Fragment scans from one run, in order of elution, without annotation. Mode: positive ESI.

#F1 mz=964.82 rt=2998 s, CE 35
(802.193,38), (852.522,81), (905.546,48), (934.280,75), (937.839,100), (944.272,60), (947.664,24)

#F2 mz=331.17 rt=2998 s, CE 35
(108.979,8), (111.057,5), (126.876,5), (166.053,3), (169.119,20), (177.106,3), (185.116,4), (186.959,22)
(203.071,4), (239.259,2), (241.022,3), (250.781,4), (253.002,6), (254.968,7), (277.073,8), (285.189,9)
(295.142,39), (303.314,5), (309.157,4), (312.337,8), (313.143,100), (314.018,7)

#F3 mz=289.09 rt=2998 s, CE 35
(126.050,4), (126.867,33), (144.954,4), (164.883,6), (174.901,14), (177.106,8), (183.152,7), (199.189,21)
(211.061,8), (225.048,17), (227.220,19), (229.136,12), (241.177,7), (243.217,46), (253.020,29), (261.096,11)
(271.070,100), (280.861,4)

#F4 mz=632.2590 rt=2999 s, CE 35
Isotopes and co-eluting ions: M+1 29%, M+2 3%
(452.376,18), (470.265,100)

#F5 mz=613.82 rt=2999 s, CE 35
(468.473,46), (556.922,35), (568.630,29), (570.055,16), (578.339,15), (595.311,73), (596.497,100)

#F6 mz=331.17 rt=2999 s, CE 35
(108.905,7), (115.000,2), (144.929,3), (147.932,3), (169.064,14), (185.076,9), (186.965,25), (197.144,3)
(240.950,6), (246.312,3), (252.932,4), (254.885,6), (257.132,3), (264.217,3), (275.073,3), (283.751,4)
(285.163,8), (294.043,5), (295.220,17), (298.252,3), (302.957,5), (313.130,100)

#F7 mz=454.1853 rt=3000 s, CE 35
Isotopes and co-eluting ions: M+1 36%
(201.984,3), (282.025,1), (284.136,2), (291.300,1), (346.321,2), (348.193,4), (352.306,1), (362.142,1)
(374.273,6), (380.198,2), (390.392,4), (391.250,1), (392.258,13), (393.132,2), (394.175,2), (395.253,1)
(399.900,2), (408.263,5), (418.272,19), (434.861,4), (436.226,100), (437.316,3)

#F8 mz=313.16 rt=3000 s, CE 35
(126.972,2), (133.010,1), (134.097,1), (139.109,2), (150.914,1), (168.894,5), (185.023,9), (186.900,6)
(191.084,1), (199.940,1), (240.133,1), (241.059,2), (253.075,2), (255.126,1), (259.312,1), (260.298,1)
(267.279,2), (277.047,6), (285.284,1), (295.144,100)

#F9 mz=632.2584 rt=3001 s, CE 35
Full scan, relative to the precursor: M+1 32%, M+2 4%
(452.405,18), (470.322,100), (471.040,1), (613.970,2)

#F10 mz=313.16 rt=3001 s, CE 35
(110.847,2), (127.041,2), (132.907,1), (138.947,1), (169.064,8), (185.082,15), (186.885,7), (199.068,1)
(200.164,2), (203.010,2), (224.110,1), (235.148,4), (241.015,2), (267.145,2), (269.169,1), (277.216,10)
(295.135,100)

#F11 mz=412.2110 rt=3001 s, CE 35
(210.154,4), (247.138,4), (260.107,17), (284.195,3), (299.891,4), (302.271,21), (322.099,5), (330.243,4)
(334.350,11), (340.344,3), (348.126,21), (350.367,6), (352.115,8), (354.402,3), (356.239,7), (366.352,63)
(368.344,6), (376.419,11), (384.314,6), (391.662,3), (394.191,100), (395.012,4)

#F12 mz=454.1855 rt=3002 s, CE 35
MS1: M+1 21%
(264.214,2), (300.258,4), (301.876,3), (343.004,1), (346.303,8), (348.424,6), (350.110,1), (352.120,2)
(374.331,11), (380.177,2), (388.662,1), (390.337,7), (392.303,17), (393.881,6), (400.042,2), (410.304,6)
(418.173,23), (419.363,2), (427.202,1), (435.695,18), (436.322,100), (437.254,4)

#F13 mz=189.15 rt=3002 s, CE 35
(71.099,2), (80.985,5), (93.083,1), (95.047,4), (96.943,2), (106.950,3), (115.124,1), (121.095,1)
(132.940,1), (143.035,2), (147.130,6), (152.984,100), (155.201,2), (171.105,60), (172.027,3)

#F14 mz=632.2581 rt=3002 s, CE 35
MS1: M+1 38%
(452.407,18), (470.362,100)

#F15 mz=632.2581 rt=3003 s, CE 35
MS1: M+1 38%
(452.331,17), (453.323,17), (470.309,100), (471.375,87), (615.320,2)

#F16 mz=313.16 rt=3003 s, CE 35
(110.992,2), (126.901,3), (133.022,1), (139.054,1), (168.948,7), (185.029,10), (186.960,6), (241.189,2)
(277.075,7), (295.122,100)

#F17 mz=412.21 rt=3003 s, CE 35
(165.876,4), (186.143,6), (199.096,8), (222.276,4), (229.167,8), (247.216,5), (256.185,3), (260.065,20)
(284.108,4), (300.269,10), (302.150,32), (334.137,8), (340.176,7), (348.281,14), (350.276,12), (356.277,4)
(358.762,3), (366.278,99), (370.317,4), (376.189,15), (394.266,100), (395.370,6)

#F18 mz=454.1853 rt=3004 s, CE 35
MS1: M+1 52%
(201.965,2), (214.188,1), (302.214,1), (346.167,2), (348.300,4), (372.220,1), (374.205,6), (390.215,5)
(391.736,2), (392.400,10), (394.250,1), (408.256,3), (418.261,16), (436.225,100), (437.172,3)

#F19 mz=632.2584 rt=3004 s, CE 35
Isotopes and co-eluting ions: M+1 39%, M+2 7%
(452.345,15), (453.374,16), (470.282,100), (471.302,100), (587.137,1), (614.630,1), (615.391,2)

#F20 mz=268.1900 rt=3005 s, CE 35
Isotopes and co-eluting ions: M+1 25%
(127.172,11), (132.858,9), (136.040,72), (140.177,4), (144.097,7), (146.087,4), (150.077,4), (153.962,7)
(166.178,4), (203.170,13), (212.200,8), (224.015,7), (226.874,27), (231.760,5), (237.177,4), (239.913,41)
(241.269,4), (244.813,16), (250.154,100), (251.139,31), (252.125,11), (254.270,7)

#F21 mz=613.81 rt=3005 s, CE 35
(267.179,19), (289.335,22), (318.346,29), (333.389,18), (337.362,28), (373.232,40), (393.221,18), (402.461,19)
(411.499,35), (432.923,15), (447.063,23), (462.478,21), (465.018,18), (487.305,16), (495.049,20), (513.325,16)
(523.232,35), (549.056,20), (569.366,50), (577.417,20), (595.355,69), (596.308,100)

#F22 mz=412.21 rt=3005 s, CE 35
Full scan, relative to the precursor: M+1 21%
(166.059,8), (245.132,3), (246.978,2), (260.167,11), (264.144,4), (284.355,9), (302.279,43), (318.184,4)
(322.188,7), (330.324,4), (334.226,5), (348.210,24), (349.272,8), (350.377,22), (352.189,7), (356.224,5)
(366.308,71), (368.415,3), (376.361,6), (385.297,5), (394.258,100), (396.325,4)

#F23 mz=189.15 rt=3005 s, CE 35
(94.997,18), (109.089,4), (135.065,21), (147.089,1), (153.029,100), (159.016,1), (160.005,1), (171.028,70)
(171.910,5)

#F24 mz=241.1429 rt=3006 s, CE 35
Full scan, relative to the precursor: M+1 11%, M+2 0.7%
(96.984,2), (127.037,8), (137.049,6), (139.060,5), (140.966,4), (144.949,3), (149.043,2), (150.969,5)
(156.982,2), (163.130,2), (165.051,5), (167.072,4), (169.030,3), (177.097,4), (179.025,18), (181.065,3)
(183.024,2), (185.067,6), (195.130,4), (197.102,97), (205.042,36), (223.057,100)

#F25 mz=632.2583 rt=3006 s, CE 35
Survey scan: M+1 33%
(452.327,13), (453.379,17), (470.314,76), (471.321,100), (615.378,1)

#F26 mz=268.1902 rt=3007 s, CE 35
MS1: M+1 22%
(128.020,10), (136.013,5), (153.060,10), (166.053,9), (182.059,11), (190.215,12), (207.219,6), (210.153,22)
(212.126,20), (222.163,10), (227.079,28), (250.114,100), (251.231,15), (259.015,14)

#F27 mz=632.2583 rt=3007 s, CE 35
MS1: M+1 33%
(321.139,1), (452.530,8), (453.367,15), (454.379,15), (470.278,33), (471.315,100), (472.426,82), (543.463,2)
(554.765,1), (598.274,2), (603.423,1), (605.190,2), (615.631,3), (616.520,4)

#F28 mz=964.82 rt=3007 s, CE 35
(369.414,26), (407.035,26), (410.338,17), (470.403,23), (572.073,45), (606.231,9), (609.703,18), (631.611,31)
(641.289,11), (686.119,18), (731.177,41), (784.270,19), (800.617,9), (802.579,52), (871.537,18), (872.447,23)
(946.812,100), (949.959,49)

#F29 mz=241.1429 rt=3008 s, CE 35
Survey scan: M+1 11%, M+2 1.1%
(97.037,2), (122.965,2), (127.080,9), (137.091,6), (138.929,4), (141.059,4), (144.879,2), (149.083,2)
(151.035,5), (163.128,1), (165.092,4), (167.053,5), (169.011,3), (177.132,4), (179.073,19), (181.070,2)
(183.072,2), (184.967,4), (195.128,3), (197.036,88), (205.121,36), (223.048,100)

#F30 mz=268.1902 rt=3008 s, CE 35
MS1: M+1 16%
(97.041,13), (121.155,3), (127.978,11), (136.006,19), (139.815,16), (147.135,4), (150.962,4), (175.053,6)
(196.085,5), (212.213,23), (222.028,15), (222.825,3), (224.043,26), (225.200,9), (226.070,12), (226.914,40)
(250.108,100), (251.185,11)

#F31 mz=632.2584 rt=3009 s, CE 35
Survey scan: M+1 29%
(283.209,1), (452.402,12), (453.380,16), (454.456,14), (470.369,40), (471.317,97), (472.306,100), (552.400,2)
(574.251,1), (575.296,1), (615.201,2), (616.431,4), (617.333,1)

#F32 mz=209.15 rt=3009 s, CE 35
(95.060,1), (96.889,1), (106.898,2), (109.038,3), (112.940,3), (121.092,3), (122.981,2), (125.020,9)
(127.035,3), (133.008,3), (135.108,13), (138.899,1), (147.124,2), (149.024,15), (151.126,9), (153.053,31)
(163.124,7), (166.963,2), (173.113,6), (181.113,3), (188.219,3), (191.120,100)

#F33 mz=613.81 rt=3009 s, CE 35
(213.216,9), (317.961,23), (320.168,33), (323.313,7), (374.199,9), (451.090,27), (464.113,20), (468.159,13)
(484.462,5), (521.378,10), (565.984,15), (572.230,26), (577.579,17), (595.565,100), (596.488,47), (599.736,14)

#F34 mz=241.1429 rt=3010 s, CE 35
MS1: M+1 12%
(96.995,2), (123.116,1), (127.045,7), (136.979,8), (139.006,5), (140.926,2), (144.945,3), (149.036,2)
(151.054,4), (156.941,1), (165.047,5), (167.075,6), (168.970,4), (177.143,3), (179.015,18), (181.055,3)
(183.023,2), (185.128,5), (195.173,2), (197.096,90), (205.029,38), (223.044,100)

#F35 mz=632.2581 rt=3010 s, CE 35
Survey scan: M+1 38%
(383.311,6), (452.107,4), (454.363,13), (455.217,5), (470.234,43), (471.297,54), (472.250,100), (555.169,3)
(587.543,3), (612.198,4), (616.370,11), (619.261,4)

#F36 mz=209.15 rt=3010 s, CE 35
(107.007,3), (109.038,4), (113.022,2), (119.080,2), (121.039,3), (123.105,1), (125.085,8), (133.086,3)
(135.033,14), (139.029,2), (140.999,1), (147.008,2), (149.104,13), (151.075,12), (152.983,27), (163.130,8)
(165.098,3), (167.151,3), (173.122,4), (181.127,3), (188.149,4), (191.150,100)

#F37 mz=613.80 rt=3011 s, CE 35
(343.188,42), (431.307,29), (438.430,19), (450.044,20), (451.419,42), (452.353,68), (462.070,19), (467.408,21)
(468.351,92), (479.447,18), (493.483,38), (494.247,44), (523.697,24), (526.007,45), (528.236,17), (540.342,25)
(567.486,20), (577.878,20), (585.370,56), (592.837,22), (595.334,100), (596.324,97)

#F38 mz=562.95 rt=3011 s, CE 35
(274.137,33), (278.153,22), (322.896,20), (365.437,21), (400.454,46), (415.481,25), (418.836,41), (449.660,41)
(470.344,100), (502.774,31), (506.721,25), (509.221,54), (517.151,51), (523.109,26), (526.045,83), (527.221,22)
(536.180,31), (543.943,48), (544.580,41), (545.385,76), (546.628,25), (551.388,91)

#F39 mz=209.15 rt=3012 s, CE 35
(97.086,2), (107.007,3), (109.038,4), (111.022,1), (112.998,4), (121.070,2), (122.977,4), (125.009,7)
(127.005,3), (133.102,4), (134.979,9), (139.138,2), (149.148,18), (151.146,16), (153.044,28), (162.912,6)
(165.145,1), (167.211,7), (173.145,6), (181.089,5), (188.832,6), (191.033,100)

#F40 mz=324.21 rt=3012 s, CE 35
(212.112,2), (268.166,100), (287.042,1), (288.296,1), (306.178,3)

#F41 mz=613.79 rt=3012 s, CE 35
(375.379,12), (380.381,14), (395.348,46), (433.724,28), (438.342,11), (447.991,12), (449.349,35), (450.497,29)
(451.269,14), (452.341,26), (482.260,11), (485.126,12), (508.444,12), (509.420,24), (510.281,14), (536.224,16)
(537.192,13), (552.511,12), (578.240,20), (595.258,100), (596.364,37), (602.882,15)

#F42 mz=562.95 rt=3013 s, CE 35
(331.116,8), (354.163,7), (377.975,4), (383.422,6), (397.007,20), (400.031,27), (429.075,6), (455.706,10)
(456.498,9), (484.287,11), (500.217,16), (501.259,6), (501.983,4), (519.581,4), (527.068,22), (533.619,6)
(535.371,20), (540.327,34), (544.379,93), (545.225,100), (546.195,17), (551.345,47)

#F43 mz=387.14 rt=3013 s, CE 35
(146.049,8), (171.018,12), (172.973,6), (184.949,33), (185.915,17), (201.079,10), (225.063,10), (261.261,8)
(262.167,9), (266.160,15), (275.077,7), (278.224,8), (281.088,18), (283.145,11), (304.216,7), (304.885,7)
(314.270,7), (320.194,7), (327.296,31), (357.375,7), (369.280,100), (378.224,6)

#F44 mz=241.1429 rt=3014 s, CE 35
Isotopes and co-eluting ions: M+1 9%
(127.130,9), (128.118,5), (138.017,4), (152.029,6), (162.179,2), (165.075,5), (166.149,3), (166.966,5)
(168.153,3), (170.108,5), (172.049,8), (178.948,5), (179.992,14), (196.242,2), (197.091,17), (198.107,95)
(200.105,14), (201.186,4), (206.199,18), (211.184,3), (224.125,100), (224.889,7)

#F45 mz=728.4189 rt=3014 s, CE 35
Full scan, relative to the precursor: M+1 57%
(240.260,13), (414.782,5), (424.841,10), (447.450,12), (540.133,9), (547.984,9), (553.552,16), (554.468,100)
(602.411,12), (638.067,36), (665.435,12), (672.555,8), (675.112,23), (678.723,9), (684.377,16), (691.259,22)
(692.064,22), (693.286,13), (699.462,14), (701.350,30), (709.992,44), (710.636,61)

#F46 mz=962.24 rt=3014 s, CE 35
(475.176,22), (613.535,100), (642.424,36), (745.473,27), (781.603,14), (872.660,14), (944.201,44)

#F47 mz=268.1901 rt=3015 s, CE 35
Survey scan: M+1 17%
(108.944,2), (129.004,2), (139.048,5), (159.058,4), (169.007,3), (177.145,2), (181.148,6), (182.909,3)
(195.182,3), (197.138,3), (205.107,2), (212.015,3), (213.219,4), (225.052,4), (227.237,3), (233.138,11)
(241.273,6), (250.238,2), (251.090,100), (252.140,6)

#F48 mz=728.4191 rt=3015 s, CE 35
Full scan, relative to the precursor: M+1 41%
(229.028,5), (270.749,8), (332.279,12), (361.280,5), (373.028,4), (478.253,14), (517.321,4), (552.329,3)
(554.339,100), (566.068,19), (567.303,12), (578.470,4), (607.214,3), (611.852,27), (626.190,7), (627.483,6)
(629.148,18), (648.371,13), (690.313,10), (698.711,15), (701.323,10), (710.099,59)

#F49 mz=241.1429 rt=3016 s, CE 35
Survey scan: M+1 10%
(128.097,5), (137.892,6), (142.043,3), (144.986,3), (152.145,3), (158.173,4), (162.202,3), (166.166,7)
(168.095,3), (171.940,10), (178.226,2), (179.002,5), (180.072,12), (196.192,6), (197.103,15), (198.125,83)
(200.052,6), (201.076,4), (206.160,26), (214.149,7), (224.129,100), (225.132,8)

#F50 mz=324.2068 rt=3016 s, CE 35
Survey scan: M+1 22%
(212.157,3), (268.220,100), (306.110,2)

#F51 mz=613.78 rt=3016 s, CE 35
(395.033,7), (409.139,10), (411.086,14), (420.405,35), (433.164,11), (452.220,26), (477.228,7), (487.435,9)
(499.579,14), (506.229,15), (519.212,9), (550.085,12), (551.509,15), (554.292,11), (567.393,10), (568.489,31)
(577.380,21), (578.481,11), (583.651,11), (595.382,100), (596.349,60), (597.948,14)

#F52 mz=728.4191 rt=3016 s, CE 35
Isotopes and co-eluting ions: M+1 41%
(362.777,8), (378.443,8), (380.369,10), (387.302,6), (403.203,13), (513.242,26), (554.364,100), (555.428,89)
(557.755,8), (563.053,16), (568.302,26), (609.363,31), (638.919,42), (669.206,29), (675.898,6), (685.561,8)
(693.871,47), (694.609,14), (701.444,10), (703.088,8), (705.459,16), (711.327,38)

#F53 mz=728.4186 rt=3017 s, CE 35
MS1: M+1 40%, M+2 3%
(308.098,8), (341.381,5), (404.246,3), (455.026,8), (488.407,14), (489.135,10), (491.671,8), (547.345,3)
(552.237,9), (554.458,100), (566.319,26), (590.238,4), (602.203,11), (614.559,8), (620.337,4), (624.567,5)
(650.247,4), (692.449,4), (693.390,3), (696.211,3), (697.782,13), (710.287,10)

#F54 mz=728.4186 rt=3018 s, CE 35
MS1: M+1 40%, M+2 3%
(230.255,3), (295.060,36), (325.244,6), (332.033,6), (353.307,5), (448.464,9), (545.187,10), (553.326,14)
(554.400,70), (555.320,100), (567.859,20), (572.474,3), (578.402,13), (598.324,17), (609.342,18), (622.879,17)
(639.427,6), (669.285,5), (694.381,50), (710.550,7), (711.268,15), (713.328,13)

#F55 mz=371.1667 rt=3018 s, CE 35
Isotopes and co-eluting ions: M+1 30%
(179.882,3), (185.193,2), (191.197,5), (195.105,2), (209.219,17), (243.150,2), (273.247,2), (277.007,4)
(281.141,19), (293.130,2), (297.330,3), (307.704,4), (309.297,8), (311.249,35), (323.279,15), (325.337,4)
(335.333,8), (339.372,2), (341.359,7), (352.241,10), (353.213,100), (361.764,8)

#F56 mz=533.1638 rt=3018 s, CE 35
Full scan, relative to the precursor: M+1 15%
(161.043,3), (292.216,5), (309.045,3), (327.299,2), (341.302,100), (345.095,7), (369.211,4), (371.266,12)
(395.332,4), (411.128,2), (412.955,4), (448.256,4), (459.848,27), (471.336,7), (485.220,6), (491.692,5)
(503.418,8), (510.436,5), (513.401,6), (514.826,48), (515.446,26), (516.324,5)

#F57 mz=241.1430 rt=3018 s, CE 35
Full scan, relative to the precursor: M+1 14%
(128.068,7), (132.101,4), (138.075,10), (140.116,3), (145.822,6), (164.038,3), (169.993,3), (172.072,26)
(178.152,4), (179.010,3), (180.162,21), (196.002,9), (197.163,15), (198.127,98), (200.021,26), (206.117,32)
(207.149,4), (214.039,8), (224.148,100), (225.144,10), (226.083,10), (232.800,6)

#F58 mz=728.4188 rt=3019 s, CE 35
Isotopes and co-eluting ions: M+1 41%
(297.281,4), (413.181,9), (427.444,4), (505.553,3), (532.177,7), (549.125,8), (551.104,2), (554.425,100)
(555.331,29), (567.277,2), (568.368,4), (629.274,6), (639.316,6), (648.298,3), (675.125,2), (685.335,6)
(693.239,4), (694.057,7), (707.785,8), (709.487,3), (710.432,8), (711.391,11)

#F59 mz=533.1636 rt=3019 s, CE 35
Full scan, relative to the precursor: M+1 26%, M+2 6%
(269.287,7), (276.246,5), (286.912,4), (329.309,10), (331.845,12), (341.084,100), (349.154,5), (383.209,8)
(423.345,9), (443.454,15), (452.507,13), (460.343,5), (487.363,14), (488.362,7), (489.430,6), (491.401,6)
(503.500,8), (505.322,10), (513.955,5), (515.057,99), (515.820,35), (524.905,6)

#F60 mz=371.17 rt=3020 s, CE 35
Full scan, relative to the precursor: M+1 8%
(146.897,2), (178.971,3), (181.087,2), (187.023,2), (209.143,10), (211.002,2), (251.143,2), (265.014,1)
(281.214,33), (283.221,3), (309.318,6), (311.242,30), (321.138,2), (323.269,12), (325.093,4), (327.295,3)
(334.284,1), (335.229,8), (341.257,7), (349.945,2), (352.151,6), (353.217,100)

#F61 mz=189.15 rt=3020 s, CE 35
(92.968,2), (95.035,3), (108.917,3), (118.967,1), (135.068,13), (142.893,2), (146.931,4), (147.959,1)
(152.863,73), (161.031,14), (171.027,100), (171.823,4)

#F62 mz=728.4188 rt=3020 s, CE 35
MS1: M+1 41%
(383.363,19), (412.865,21), (498.347,20), (528.905,13), (532.262,58), (548.357,15), (550.200,27), (553.915,79)
(554.714,58), (555.469,100), (568.306,23), (569.394,25), (580.419,33), (584.279,23), (640.451,16), (690.195,16)
(692.289,18), (694.099,96), (695.308,23), (711.864,15), (712.547,21), (717.019,18)

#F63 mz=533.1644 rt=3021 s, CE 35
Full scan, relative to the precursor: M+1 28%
(282.304,3), (295.166,2), (323.099,4), (324.233,3), (341.154,100), (370.273,2), (371.439,5), (439.142,3)
(443.406,2), (445.200,3), (449.663,2), (459.820,4), (475.388,2), (487.163,4), (489.714,2), (494.712,3)
(503.241,3), (506.472,3), (513.821,4), (515.192,41), (516.312,5), (523.627,7)

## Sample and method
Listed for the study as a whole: food metagenome, blank sample
MS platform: LTQ-FT (Thermo Fisher Scientific)
Run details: food: Honey; organism: food metagenome
Dataset: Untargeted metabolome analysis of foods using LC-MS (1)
